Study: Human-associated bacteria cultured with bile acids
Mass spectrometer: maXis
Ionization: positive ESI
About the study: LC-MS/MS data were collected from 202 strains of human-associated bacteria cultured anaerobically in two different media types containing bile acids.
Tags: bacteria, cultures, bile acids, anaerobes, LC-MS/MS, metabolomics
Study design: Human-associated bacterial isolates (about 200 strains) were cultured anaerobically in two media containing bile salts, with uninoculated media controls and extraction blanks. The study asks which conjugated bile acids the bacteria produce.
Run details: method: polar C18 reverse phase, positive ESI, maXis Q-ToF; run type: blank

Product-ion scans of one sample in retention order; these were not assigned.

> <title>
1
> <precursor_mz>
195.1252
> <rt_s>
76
m/z            intensidade
-----------------------------
77.0356        63
107.0487       192
108.0515       85
110.9670       80
117.9003       73
124.0840       54
124.1125       41
128.0449       71
134.0128       73
135.0430       1000
136.0497       185
138.9489       54
154.0720       60
158.9180       38
174.9666       93
180.9565       69

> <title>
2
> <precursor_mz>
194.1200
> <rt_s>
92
m/z            intensidade
-----------------------------
82.9329        86
84.9567        77
90.9027        43
92.8992        47
98.0565        50
103.9558       83
106.0505       92
107.0485       1000
126.9890       72
132.9273       56
135.0424       847
136.0483       83
136.9321       94
146.9668       74
150.9598       65
160.9120       90
168.9476       79
194.1187       133

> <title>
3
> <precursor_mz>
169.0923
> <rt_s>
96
m/z            intensidade
-----------------------------
84.9588        1000
85.9439        70
86.9610        134
90.9008        63
98.9790        88
99.0015        74
115.0462       66
116.9735       74
121.0770       46
121.9527       88
122.0602       61
134.9469       94
148.0826       50

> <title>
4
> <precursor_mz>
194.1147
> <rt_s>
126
m/z            intensidade
-----------------------------
84.9628        109
100.9328       61
107.0483       296
108.0496       50
117.9609       83
123.0883       91
123.9685       61
132.0016       89
133.0834       72
135.0431       1000
136.0432       72
136.9365       76
140.9616       94
141.9701       59
143.9820       133
163.0843       70
171.0179       115
178.9186       67

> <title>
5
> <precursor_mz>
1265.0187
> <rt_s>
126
m/z            intensidade
-----------------------------
568.7463       113
644.0140       1000
645.0024       135
645.0458       125
646.0056       49
825.0695       132
829.5872       78
1074.4940      83
1092.3530      61
1253.4072      103

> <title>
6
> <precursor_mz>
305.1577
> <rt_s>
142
m/z            intensidade
-----------------------------
84.9588        176
98.9407        119
102.9746       106
110.0715       219
131.9279       83
153.0551       92
190.8716       79
205.1300       95
213.0949       90
216.8295       122
238.9593       115
249.9080       79
256.8774       95
280.8328       119
280.9397       79
283.8974       117
284.9931       104
305.1559       1000

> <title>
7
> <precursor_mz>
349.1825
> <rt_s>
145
m/z            intensidade
-----------------------------
91.0555        83
115.9656       106
121.0849       79
124.9894       96
136.0887       79
175.0268       79
194.0810       106
201.0108       140
202.9734       115
220.9449       85
231.0975       83
239.1789       94
267.0911       83
275.1516       81
329.4071       92
343.1696       92
347.1899       108
349.1806       1000

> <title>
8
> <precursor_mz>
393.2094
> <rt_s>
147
m/z            intensidade
-----------------------------
135.0005       81
140.0812       71
157.0565       95
168.0057       101
216.9096       87
217.1357       83
225.0182       73
229.0246       111
246.9220       73
264.9572       71
288.9845       87
291.0280       77
300.9848       69
319.8684       75
341.9951       101
355.8338       79
357.8645       77
393.2085       1000

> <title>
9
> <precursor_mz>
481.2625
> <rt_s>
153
m/z            intensidade
-----------------------------
84.0430        92
86.0954        58
144.9887       60
194.9449       67
221.9558       56
237.0561       58
278.8849       85
284.9642       88
297.1916       77
306.8748       75
315.1588       88
324.9473       77
336.8083       75
337.9554       71
409.4573       94
417.9139       140
472.2745       112
481.2616       1000

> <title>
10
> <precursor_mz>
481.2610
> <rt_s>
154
m/z            intensidade
-----------------------------
84.0796        180
114.9177       102
120.0786       69
156.0787       113
162.9208       69
167.0799       82
210.8660       104
222.9337       69
282.8935       76
320.8847       80
329.9245       78
329.9868       80
336.8840       76
357.8696       85
387.4531       98
408.3740       73
413.9801       82
481.2629       1000

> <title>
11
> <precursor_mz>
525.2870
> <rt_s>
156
m/z            intensidade
-----------------------------
84.0817        94
157.1332       108
187.1145       110
192.0189       96
195.0080       108
214.8773       106
228.7989       99
278.9756       119
283.9512       89
296.8669       128
309.9963       85
336.8950       158
365.8087       106
367.9407       103
440.9272       92
474.9608       140
512.5726       133
525.2864       1000

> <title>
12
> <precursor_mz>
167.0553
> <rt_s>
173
m/z            intensidade
-----------------------------
84.9599        1000
102.9682       91
105.0013       27
112.9543       35
119.0679       40
120.0819       108
121.0361       38
124.0863       67
128.9591       58
133.0118       40
140.9592       70
142.9828       48
149.0398       45
151.0223       101
